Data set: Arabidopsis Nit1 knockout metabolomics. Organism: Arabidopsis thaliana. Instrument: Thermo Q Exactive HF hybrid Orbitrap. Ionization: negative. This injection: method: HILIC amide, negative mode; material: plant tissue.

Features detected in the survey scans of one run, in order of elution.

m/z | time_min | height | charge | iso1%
309.965 | 1.37 | 4.8e5 | - | -
246.025 | 1.37 | 3.7e5 | - | -
261.980 | 1.37 | 3.2e5 | - | -
389.125 | 1.38 | 2.5e6 | - | -
367.078 | 1.38 | 2.5e6 | - | -
288.999 | 1.38 | 2.3e6 | - | -
263.090 | 1.38 | 2.3e6 | 1 | 10
429.104 | 1.38 | 2.0e6 | - | -
419.135 | 1.38 | 1.7e6 | 1 | 25
340.059 | 1.38 | 1.5e6 | - | -
383.099 | 1.38 | 1.1e6 | - | -
446.094 | 1.38 | 1.0e6 | - | -
419.075 | 1.38 | 9.6e5 | - | -
95.024 | 1.38 | 9.2e5 | - | -
373.021 | 1.38 | 8.5e5 | - | -
172.097 | 1.38 | 6.8e5 | - | -
388.044 | 1.38 | 5.8e5 | - | -
281.140 | 1.38 | 5.6e5 | - | -
342.056 | 1.38 | 4.7e5 | - | -
333.146 | 1.38 | 4.4e5 | - | -
297.138 | 1.38 | 4.4e5 | - | -
393.986 | 1.38 | 3.4e5 | - | -
256.046 | 1.38 | 3.1e5 | - | -
274.984 | 1.38 | 1.8e6 | - | -
207.051 | 1.38 | 8.8e5 | - | -
187.860 | 1.38 | 5.8e5 | - | -
189.857 | 1.38 | 3.9e5 | - | -
179.045 | 1.38 | 3.2e5 | - | -
621.438 | 1.38 | 3.1e5 | - | -
128.982 | 1.39 | 2.4e6 | 1 | 4
91.002 | 1.39 | 1.8e6 | - | -
245.030 | 1.39 | 9.2e5 | 1 | 9
146.938 | 1.39 | 5.2e5 | - | -
445.114 | 1.39 | 4.9e5 | 1 | 25
308.026 | 1.39 | 3.8e5 | - | -
320.062 | 1.39 | 3.2e5 | 1 | 12
205.035 | 1.40 | 3.2e6 | 1 | 8
308.063 | 1.40 | 2.0e6 | 1 | 11
281.043 | 1.40 | 1.4e6 | - | -
283.041 | 1.40 | 4.4e5 | - | -
245.066 | 1.40 | 3.8e5 | - | -
185.045 | 1.40 | 3.5e5 | - | -
254.982 | 1.41 | 4.4e6 | 1 | 6
743.488 | 1.41 | 1.3e6 | 1 | 43
741.473 | 1.41 | 1.2e6 | 1 | 40
231.932 | 1.41 | 1.1e6 | - | -
418.099 | 1.41 | 8.9e5 | 1 | 17
132.867 | 1.41 | 7.1e5 | - | -
654.169 | 1.41 | 5.7e5 | 1 | 36
745.503 | 1.41 | 5.5e5 | 1 | 39
65.686 | 1.41 | 4.7e5 | - | -
161.045 | 1.41 | 4.2e5 | - | -
187.941 | 1.41 | 3.1e5 | - | -
295.082 | 1.42 | 5.0e5 | 1 | 15
61.987 | 1.42 | 4.6e6 | - | -
98.023 | 1.42 | 3.6e5 | 1 | 14
101.023 | 1.43 | 9.5e5 | 1 | 4
415.049 | 1.43 | 6.8e5 | 1 | 17
111.008 | 1.43 | 5.5e5 | - | -
391.080 | 1.43 | 5.2e5 | 1 | 16
401.109 | 1.43 | 4.7e5 | 1 | 20
117.055 | 1.43 | 4.5e5 | - | -
73.028 | 1.43 | 4.0e5 | - | -
98.024 | 1.44 | 1.1e6 | 1 | 5
352.053 | 1.44 | 8.3e5 | 1 | 13
231.014 | 1.44 | 3.9e5 | 1 | 9
165.022 | 1.45 | 1.1e6 | 1 | 6
388.030 | 1.45 | 4.7e5 | 1 | 16
142.998 | 1.46 | 3.4e6 | 1 | 6
173.008 | 1.46 | 2.9e6 | 1 | 7
99.008 | 1.46 | 7.4e5 | 1 | 5
251.992 | 1.46 | 5.9e5 | 1 | 9
236.005 | 1.46 | 3.7e5 | - | -
279.011 | 1.46 | 3.1e5 | - | -
239.031 | 1.47 | 2.0e6 | 1 | 11
128.034 | 1.47 | 2.0e6 | - | -
144.922 | 1.47 | 9.7e5 | - | -
116.927 | 1.47 | 8.9e5 | - | -
277.123 | 1.47 | 8.7e5 | 1 | 11
115.920 | 1.47 | 7.9e5 | - | -
112.986 | 1.47 | 6.8e5 | 1 | 4
313.100 | 1.47 | 5.1e5 | 1 | 16
302.027 | 1.47 | 5.1e5 | 1 | 13
216.015 | 1.47 | 4.2e5 | 1 | 8
340.119 | 1.47 | 4.0e5 | 1 | 10
434.305 | 1.47 | 3.5e5 | 1 | 27
100.932 | 1.48 | 3.2e6 | - | -
112.987 | 1.48 | 3.6e5 | 1 | 9
113.023 | 1.48 | 3.5e5 | - | -
329.052 | 1.50 | 3.1e5 | 1 | 17
111.044 | 1.50 | 4.3e6 | 1 | 6
132.867 | 1.50 | 4.2e5 | - | -
138.055 | 1.50 | 3.3e5 | 1 | 8
157.050 | 1.51 | 7.0e5 | - | -
126.952 | 1.51 | 4.7e5 | - | -
82.953 | 1.52 | 2.2e6 | - | -
128.034 | 1.52 | 2.1e6 | - | -
101.023 | 1.52 | 5.1e5 | - | -
101.933 | 1.52 | 3.7e5 | - | -
173.081 | 1.53 | 5.1e5 | 1 | 9
